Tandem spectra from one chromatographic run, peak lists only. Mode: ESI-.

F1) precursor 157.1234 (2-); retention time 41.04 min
> [159.5985,2]
> [157.1235,100]
> [149.9235,2]
> [139.0764,4]
> [113.0973,8]
> [113.0609,3]
> [111.0816,2]
> [102.1670,2]
> [97.0658,11]
> [92.0415,2]
> [87.3603,2]
> [75.0084,8]
> [69.0341,2]
> [59.0132,7]

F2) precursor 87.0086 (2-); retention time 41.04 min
> [104.7109,14]
> [102.2975,15]
> [99.1224,14]
> [87.0086,100]
> [77.6579,13]
> [73.6560,12]
> [60.2538,13]
> [59.9967,12]
> [57.4425,13]
> [55.7692,13]
> [55.1191,11]
> [52.4164,12]
> [50.9256,13]

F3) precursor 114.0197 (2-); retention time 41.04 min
> [134.3580,4]
> [118.0137,4]
> [114.0198,20]
> [96.0091,100]
> [72.9928,25]
> [72.0087,7]
> [52.0186,8]

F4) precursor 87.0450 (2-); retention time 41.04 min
> [87.0450,100]
> [84.8369,4]
> [82.5010,3]
> [82.3829,4]
> [80.8804,3]
> [71.3674,3]
> [68.0289,3]
> [64.4910,3]
> [58.7262,3]
> [56.9534,3]
> [55.9247,3]
> [54.3592,3]
> [51.6550,3]
> [50.8729,3]

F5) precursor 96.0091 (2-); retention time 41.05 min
> [113.8890,6]
> [107.9002,6]
> [105.5376,5]
> [101.4564,6]
> [96.0091,100]
> [91.0392,5]
> [89.9699,5]
> [89.1684,5]
> [77.9694,48]
> [73.7959,6]
> [68.0137,11]
> [62.4964,5]
> [60.5671,5]
> [52.0186,25]

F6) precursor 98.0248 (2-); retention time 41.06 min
> [116.1852,1]
> [114.8904,1]
> [106.7437,1]
> [98.0248,100]
> [91.6332,1]
> [76.9750,1]
> [74.2952,1]
> [71.0134,1]
> [70.9958,1]
> [58.9972,1]
> [55.8102,1]
> [55.7010,1]

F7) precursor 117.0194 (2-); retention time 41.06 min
> [117.0194,24]
> [99.0088,9]
> [73.0291,100]

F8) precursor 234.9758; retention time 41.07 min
> [175.9623,6]
> [131.9728,11]
> [59.0133,100]

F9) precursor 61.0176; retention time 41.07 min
> [61.0176,100]
> [60.9926,5]
> [60.9881,11]

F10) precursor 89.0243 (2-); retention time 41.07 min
> [89.0243,100]
> [84.0195,3]
> [78.8661,4]
> [60.9926,44]
> [59.0133,85]

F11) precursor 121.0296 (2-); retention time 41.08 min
> [127.7359,2]
> [121.0296,100]
> [111.7245,2]
> [93.0346,4]
> [91.6340,2]
> [91.6314,2]
> [85.8592,2]
> [68.5384,2]
> [53.9250,2]
> [51.7240,2]
> [51.6786,2]
> [50.9623,2]

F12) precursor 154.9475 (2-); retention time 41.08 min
> [172.9580,9]
> [163.7926,1]
> [156.5322,1]
> [154.9476,100]
> [144.5088,1]
> [137.0607,1]
> [134.4769,1]
> [117.8909,2]
> [113.0610,2]
> [100.8174,1]
> [95.0502,2]
> [78.9587,1]
> [72.9928,2]
> [59.0132,1]

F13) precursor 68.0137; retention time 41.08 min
> [68.0138,100]
> [50.0030,63]

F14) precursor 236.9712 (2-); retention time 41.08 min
> [194.9819,10]
> [177.9585,6]
> [133.9683,7]
> [59.0133,100]

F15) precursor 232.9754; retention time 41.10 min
> [214.9141,4]
> [188.9856,5]
> [59.0133,100]

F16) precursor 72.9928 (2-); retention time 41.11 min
> [86.8329,1]
> [72.9928,100]
> [61.5784,1]
> [54.2039,1]
> [51.2773,1]

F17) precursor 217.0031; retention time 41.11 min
> [217.0030,9]
> [174.9927,45]
> [59.0133,100]

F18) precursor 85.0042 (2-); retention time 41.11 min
> [103.6508,1]
> [98.4867,1]
> [90.2411,1]
> [85.0042,100]
> [73.6077,1]
> [71.8111,1]
> [66.8106,1]
> [58.8835,1]
> [57.9928,8]
> [57.8749,1]
> [57.0767,1]
> [56.5833,1]
> [53.0414,1]
> [51.8700,1]

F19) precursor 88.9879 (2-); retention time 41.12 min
> [97.2260,4]
> [91.6340,5]
> [88.9879,33]
> [60.9926,46]
> [59.0133,100]

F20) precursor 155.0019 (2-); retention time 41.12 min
> [172.9584,71]
> [168.1230,17]
> [149.3884,15]
> [143.8396,16]
> [113.9653,17]
> [111.0817,23]
> [103.8617,14]
> [77.7697,14]
> [77.7164,14]
> [76.6612,15]
> [74.0819,13]
> [72.9927,18]
> [61.6407,15]
> [59.0132,100]

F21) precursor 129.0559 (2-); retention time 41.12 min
> [129.0559,100]
> [119.8951,5]
> [113.4568,5]
> [111.0452,33]
> [103.0727,6]
> [90.7951,5]
> [89.7868,5]
> [85.0656,34]
> [83.0499,24]
> [73.0291,9]
> [71.9186,5]
> [71.3394,5]
> [59.0133,73]
> [57.0340,45]

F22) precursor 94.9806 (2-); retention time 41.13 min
> [94.9806,54]
> [76.9698,100]

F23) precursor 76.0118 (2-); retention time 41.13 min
> [91.9434,2]
> [86.4954,3]
> [76.0118,100]
> [73.9962,4]
> [71.4025,2]
> [71.3188,2]
> [70.7738,2]

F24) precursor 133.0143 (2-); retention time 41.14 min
> [133.0144,45]
> [115.0038,100]
> [89.0243,7]
> [72.9928,9]
> [71.0135,43]

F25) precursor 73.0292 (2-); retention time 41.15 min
> [87.6055,1]
> [83.2921,1]
> [82.7595,1]
> [79.8033,1]
> [76.2349,1]
> [73.0292,100]
> [70.7715,1]
> [70.1317,1]
> [66.9260,1]
> [53.5124,1]
> [53.4518,1]

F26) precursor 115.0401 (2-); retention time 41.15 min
> [115.0401,57]
> [97.0295,11]
> [71.0499,100]
> [71.0135,21]
> [59.0133,20]

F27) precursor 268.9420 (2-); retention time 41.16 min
> [226.9318,95]
> [208.9213,62]
> [184.9212,34]
> [182.9417,13]
> [166.9106,100]
> [164.9313,52]

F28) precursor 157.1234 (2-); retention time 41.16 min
> [173.4971,1]
> [168.9993,1]
> [168.0984,1]
> [157.1235,100]
> [139.0766,9]
> [137.1624,1]
> [133.1750,1]
> [113.0973,7]
> [113.0606,2]
> [97.0659,8]
> [85.0658,2]
> [75.0084,9]
> [73.3340,1]
> [59.0133,2]

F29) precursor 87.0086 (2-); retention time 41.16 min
> [104.9523,11]
> [103.8089,12]
> [96.6526,12]
> [94.6560,12]
> [88.6302,12]
> [87.0086,100]
> [84.7004,11]
> [84.2313,11]
> [77.0738,12]
> [73.3412,11]
> [71.9510,11]
> [68.5062,13]
> [61.9375,10]
> [55.8948,10]

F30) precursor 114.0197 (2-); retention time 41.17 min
> [114.0197,39]
> [111.8173,5]
> [104.3937,6]
> [100.4057,5]
> [99.2631,5]
> [96.0091,100]
> [91.6328,5]
> [89.5641,5]
> [72.9928,9]
> [72.0088,9]
> [52.0186,11]

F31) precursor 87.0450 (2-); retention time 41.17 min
> [93.3461,4]
> [91.6332,6]
> [87.0450,100]
> [81.7345,4]
> [78.7669,4]
> [76.0901,4]
> [68.6958,4]
> [63.5812,3]
> [56.5600,4]

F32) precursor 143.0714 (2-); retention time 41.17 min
> [143.0715,100]
> [127.5239,5]
> [125.0608,36]
> [108.6497,6]
> [99.0816,41]
> [99.0452,11]
> [97.0659,11]
> [94.1723,5]
> [87.0085,5]
> [83.0500,22]
> [73.0292,23]
> [71.0497,6]
> [59.0133,35]
> [57.0340,20]

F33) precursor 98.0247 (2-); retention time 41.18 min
> [119.6459,1]
> [113.8204,1]
> [103.7881,1]
> [101.4773,1]
> [98.0248,100]
> [90.6201,1]
> [79.9324,1]
> [74.0054,1]
> [69.3733,1]
> [67.6025,1]
> [63.5848,1]
> [57.9139,1]
> [54.4012,1]
> [53.1969,1]

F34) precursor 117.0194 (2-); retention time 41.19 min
> [117.0195,25]
> [99.0088,9]
> [73.0292,100]

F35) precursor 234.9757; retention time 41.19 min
> [175.9626,7]
> [131.9726,8]
> [59.0133,100]

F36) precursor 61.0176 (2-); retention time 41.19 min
> [61.0176,100]
> [60.9926,5]
> [60.9881,11]

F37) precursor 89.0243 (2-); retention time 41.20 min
> [107.3491,4]
> [96.2458,4]
> [89.0243,100]
> [60.9926,49]
> [59.0133,98]

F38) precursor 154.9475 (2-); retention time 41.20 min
> [172.9576,4]
> [154.9476,100]
> [145.9115,1]
> [140.7059,1]
> [117.4390,1]
> [111.0817,2]
> [111.0453,2]
> [105.3395,1]
> [97.0950,1]
> [95.0502,2]
> [88.0114,1]
> [72.9927,2]
> [67.2394,1]
> [59.0132,3]

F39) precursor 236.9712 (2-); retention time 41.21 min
> [194.9823,12]
> [177.9582,7]
> [133.9680,8]
> [59.0133,100]

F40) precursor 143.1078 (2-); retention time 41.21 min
> [163.5755,3]
> [148.3815,3]
> [143.1079,100]
> [125.0610,19]
> [99.0817,19]
> [99.0453,4]
> [97.0659,7]
> [83.0500,15]
> [76.4734,3]
> [73.0290,4]
> [71.0781,3]
> [71.0499,4]
> [59.0133,20]
> [57.0339,4]

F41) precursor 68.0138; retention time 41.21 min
> [68.0138,100]
> [65.9980,2]
> [50.0030,60]

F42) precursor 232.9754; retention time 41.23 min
> [188.9859,6]
> [59.0133,100]

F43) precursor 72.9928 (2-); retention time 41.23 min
> [86.4827,1]
> [82.2807,1]
> [72.9928,100]
> [68.6928,1]
> [68.4258,1]
> [67.1637,1]
> [67.0240,1]
> [64.5830,1]
> [60.8673,1]
> [55.9021,1]
> [52.2510,1]

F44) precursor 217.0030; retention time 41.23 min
> [217.0037,6]
> [174.9927,45]
> [59.0133,100]

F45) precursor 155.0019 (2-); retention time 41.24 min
> [172.9579,100]
> [147.1412,18]
> [137.4401,20]
> [137.0608,26]
> [135.6341,17]
> [127.2512,17]
> [116.8020,17]
> [113.0608,32]
> [111.0815,36]
> [109.8818,18]
> [96.9696,22]
> [89.7408,18]
> [84.7852,17]
> [59.0133,18]

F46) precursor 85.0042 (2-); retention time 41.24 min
> [89.6768,2]
> [85.0042,100]
> [71.6593,1]
> [57.9929,12]

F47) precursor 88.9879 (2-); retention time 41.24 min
> [107.6209,4]
> [105.0436,5]
> [101.3908,5]
> [99.3187,5]
> [88.9879,43]
> [86.3909,4]
> [83.6726,5]
> [72.2133,4]
> [70.3414,5]
> [60.9926,67]
> [59.0133,100]
> [58.3014,5]
> [56.3299,4]
> [56.0054,4]

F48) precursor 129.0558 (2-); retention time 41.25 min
> [148.5118,4]
> [141.1468,4]
> [129.0559,100]
> [115.7926,4]
> [112.9802,4]
> [111.0453,45]
> [85.0657,29]
> [85.0294,17]
> [83.0500,9]
> [73.0291,7]
> [71.0135,4]
> [68.9978,5]
> [59.0133,52]
> [57.0340,30]

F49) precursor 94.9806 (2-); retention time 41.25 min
> [94.9806,50]
> [76.9698,100]

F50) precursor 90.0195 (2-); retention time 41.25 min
> [94.8764,85]
> [94.6865,90]
> [90.0195,100]
> [72.5758,70]
> [66.3666,76]
> [66.3042,93]
> [62.8572,76]
> [58.7024,83]
> [55.8529,78]
> [54.1309,71]

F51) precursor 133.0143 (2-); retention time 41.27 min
> [133.0144,45]
> [115.0038,100]
> [89.0243,8]
> [72.9928,10]
> [71.0135,44]

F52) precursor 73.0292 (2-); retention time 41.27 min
> [89.2694,1]
> [80.6216,1]
> [76.8136,1]
> [76.7406,1]
> [73.0292,100]
> [71.3513,1]
> [65.9970,1]
> [64.0153,1]
> [58.5651,1]
> [53.3724,1]
> [52.4064,1]
> [51.7342,1]
> [51.1772,1]

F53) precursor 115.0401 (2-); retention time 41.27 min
> [115.0401,52]
> [97.0295,11]
> [73.0404,5]
> [71.0499,100]
> [71.0135,15]
> [59.0133,20]

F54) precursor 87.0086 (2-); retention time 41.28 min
> [99.5843,18]
> [91.6341,24]
> [91.6315,22]
> [87.0086,100]
> [84.6010,19]
> [81.9416,19]
> [73.2642,16]
> [59.0839,14]
> [56.5514,14]
> [56.3960,14]
> [54.2720,15]

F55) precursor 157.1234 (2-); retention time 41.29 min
> [174.9837,1]
> [157.1235,100]
> [142.6284,2]
> [139.0765,8]
> [138.7224,2]
> [119.6508,2]
> [113.0973,7]
> [113.0608,3]
> [111.0816,2]
> [105.8972,1]
> [97.0659,9]
> [92.9332,1]
> [75.0083,4]
> [59.0133,3]

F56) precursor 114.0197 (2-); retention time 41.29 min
> [131.8573,5]
> [120.3802,4]
> [114.0197,28]
> [96.0091,100]
> [75.9929,4]
> [73.5299,4]
> [72.9927,19]
> [72.0086,4]
> [63.2846,4]
> [52.0186,9]

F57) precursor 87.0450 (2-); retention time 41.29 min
> [102.5335,4]
> [97.8602,4]
> [87.0450,100]
> [71.3162,4]
> [65.9794,4]
> [64.8902,4]
> [63.9240,5]
> [57.5407,4]
> [53.5160,4]
> [51.7170,4]
> [50.4932,4]

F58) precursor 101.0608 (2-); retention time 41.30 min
> [101.0609,100]
> [95.4670,3]
> [89.3410,4]
> [79.6708,4]
> [68.9977,21]
> [62.7251,3]
> [62.1495,3]
> [57.0340,30]
> [53.9473,3]
> [53.8234,2]

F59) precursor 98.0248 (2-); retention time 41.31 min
> [115.6936,1]
> [110.5117,1]
> [98.0248,100]
> [91.1357,1]
> [89.1188,1]
> [73.7267,1]
> [71.7166,1]
> [71.0133,1]
> [70.8329,1]
> [63.4596,1]
> [63.2968,1]
> [62.1554,1]
> [50.6416,1]

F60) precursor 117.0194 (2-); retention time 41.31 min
> [117.0194,26]
> [99.0088,10]
> [73.0291,100]

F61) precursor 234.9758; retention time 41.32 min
> [175.9627,7]
> [131.9729,7]
> [59.0133,100]

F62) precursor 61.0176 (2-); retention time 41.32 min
> [61.0176,100]
> [60.9926,5]
> [60.9881,11]

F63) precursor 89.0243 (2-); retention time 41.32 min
> [89.0243,100]
> [60.9926,46]
> [59.0133,91]

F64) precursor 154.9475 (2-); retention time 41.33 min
> [172.9582,6]
> [154.9476,100]
> [151.3556,1]
> [132.8920,1]
> [127.3198,1]
> [117.9554,1]
> [113.0610,2]
> [111.0816,2]
> [111.0452,2]
> [87.4511,1]
> [83.0499,1]
> [72.9928,2]
> [67.3629,1]
> [51.7419,1]

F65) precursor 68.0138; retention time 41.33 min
> [68.0138,100]
> [65.9981,3]
> [50.0030,56]

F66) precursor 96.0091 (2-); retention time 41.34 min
> [114.4241,5]
> [96.0091,100]
> [79.0092,5]
> [77.9693,36]
> [75.7142,5]
> [67.3096,4]
> [56.7336,4]
> [53.5758,4]
> [52.9184,4]
> [52.0186,19]
> [50.8238,4]
> [50.6747,4]

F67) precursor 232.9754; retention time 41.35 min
> [188.9857,7]
> [59.0133,100]

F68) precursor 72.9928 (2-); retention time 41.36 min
> [72.9928,100]
> [70.9337,1]
> [64.5500,1]
> [61.5956,1]

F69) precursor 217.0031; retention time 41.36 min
> [217.0033,8]
> [174.9926,42]
> [59.0133,100]

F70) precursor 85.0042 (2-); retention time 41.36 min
> [104.4080,1]
> [98.5850,1]
> [94.8184,1]
> [85.0042,100]
> [78.0307,1]
> [73.6397,1]
> [68.3051,1]
> [57.9929,12]
> [57.1056,2]
> [55.7566,1]

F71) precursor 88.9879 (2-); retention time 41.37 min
> [88.9878,31]
> [60.9926,48]
> [59.0133,100]

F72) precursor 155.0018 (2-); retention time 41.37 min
> [172.9583,60]
> [149.2640,25]
> [131.5495,25]
> [128.4685,27]
> [116.1325,28]
> [113.1125,27]
> [113.0607,27]
> [111.0815,30]
> [111.0454,36]
> [106.0342,27]
> [91.6344,26]
> [85.1239,29]
> [83.0501,28]
> [59.0133,100]

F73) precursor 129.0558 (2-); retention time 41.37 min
> [140.1279,5]
> [137.8208,5]
> [129.0559,100]
> [111.0453,29]
> [96.9364,4]
> [95.8461,4]
> [90.8724,5]
> [85.0657,31]
> [85.0294,9]
> [83.0500,21]
> [73.0291,4]
> [59.0134,69]
> [57.0340,41]
> [53.1794,4]

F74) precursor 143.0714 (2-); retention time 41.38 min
> [150.9002,4]
> [144.7942,4]
> [143.0715,100]
> [125.0610,22]
> [99.0817,25]
> [99.0452,6]
> [99.0306,3]
> [97.0660,6]
> [83.0500,12]
> [81.9085,3]
> [73.0292,16]
> [71.0498,8]
> [59.0133,34]
> [57.0340,16]

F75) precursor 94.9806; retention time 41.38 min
> [94.9806,49]
> [76.9698,100]

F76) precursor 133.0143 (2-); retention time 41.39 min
> [133.0144,44]
> [115.0038,100]
> [89.0243,8]
> [72.9928,8]
> [71.0135,39]

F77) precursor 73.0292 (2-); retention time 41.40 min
> [73.0292,100]
> [68.1304,1]
> [66.6375,1]
> [62.3001,1]

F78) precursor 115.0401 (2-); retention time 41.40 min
> [115.0402,60]
> [97.0296,12]
> [73.0404,4]
> [71.0499,100]
> [71.0136,14]
> [59.0133,17]

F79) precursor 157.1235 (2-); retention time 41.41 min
> [157.1236,100]
> [148.5284,2]
> [146.5750,1]
> [139.0766,9]
> [135.9170,2]
> [133.3026,1]
> [124.4728,1]
> [113.0974,9]
> [113.0609,3]
> [111.0815,2]
> [97.0659,11]
> [75.0084,10]
> [59.0132,3]
> [57.0339,2]

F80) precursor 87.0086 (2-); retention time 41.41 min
> [100.1671,13]
> [88.7054,12]
> [87.0087,100]
> [60.0838,11]
> [58.4399,11]
> [53.6355,10]
> [52.6554,10]
> [50.0749,12]

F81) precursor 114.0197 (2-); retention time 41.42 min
> [114.0198,27]
> [96.0091,100]
> [72.9928,17]
> [72.0088,7]
> [52.0186,5]

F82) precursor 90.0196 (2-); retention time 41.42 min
> [101.0274,45]
> [91.6328,47]
> [90.0196,100]
> [88.4529,53]
> [82.4981,47]
> [79.0232,54]
> [71.5331,45]
> [69.5895,48]
> [54.5596,44]

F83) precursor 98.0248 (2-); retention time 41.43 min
> [108.3014,1]
> [98.0248,100]
> [87.8744,1]
> [82.2323,1]
> [78.2184,1]
> [74.8607,1]
> [67.2915,1]
> [63.6173,1]
> [60.3449,1]
> [57.8750,1]
> [55.2220,1]

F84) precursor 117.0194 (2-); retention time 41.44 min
> [117.0194,23]
> [99.0088,9]
> [73.0292,100]

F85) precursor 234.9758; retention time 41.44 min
> [175.9627,8]
> [131.9727,12]
> [59.0133,100]

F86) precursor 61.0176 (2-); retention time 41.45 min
> [61.0176,100]
> [60.9926,5]
> [60.9881,10]

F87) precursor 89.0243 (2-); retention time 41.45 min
> [105.1116,3]
> [89.0243,100]
> [79.1949,4]
> [73.1844,4]
> [60.9926,53]
> [59.0133,84]

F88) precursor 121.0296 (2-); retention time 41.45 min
> [121.0296,100]
> [95.5869,2]
> [93.0345,9]
> [92.7947,2]
> [91.6338,3]
> [80.8638,2]
> [79.1652,2]
> [74.4485,1]
> [65.0754,2]
> [62.8898,1]
> [61.7839,2]
> [60.2808,2]
> [60.1849,2]
> [53.2753,1]

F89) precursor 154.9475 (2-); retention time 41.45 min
> [172.9581,2]
> [154.9476,100]
> [152.3246,1]
> [137.0612,2]
> [117.2113,1]
> [113.0609,2]
> [111.0817,2]
> [99.1636,1]
> [95.0503,2]
> [81.6144,1]
> [72.9926,1]
> [71.1690,1]
> [68.6998,1]
> [50.0194,1]

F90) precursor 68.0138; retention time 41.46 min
> [68.0138,100]
> [50.0030,63]

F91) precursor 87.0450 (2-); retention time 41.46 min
> [103.1153,4]
> [103.0982,5]
> [99.1365,4]
> [88.5613,4]
> [87.0450,100]
> [71.1153,4]
> [64.8376,4]
> [62.1227,4]
> [58.7575,4]
> [57.9778,3]
> [51.7775,3]
> [50.1932,4]

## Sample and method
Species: Mus musculus
MS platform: Thermo Exactive Plus Orbitrap
Preparation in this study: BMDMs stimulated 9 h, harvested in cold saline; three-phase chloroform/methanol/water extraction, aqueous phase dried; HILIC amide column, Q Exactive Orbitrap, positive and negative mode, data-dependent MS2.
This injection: material: bone marrow-derived macrophages; time: 9 h; genotype: wild type; treatment: medium control (no LPS, complete medium); method: HILIC, negative mode
Project: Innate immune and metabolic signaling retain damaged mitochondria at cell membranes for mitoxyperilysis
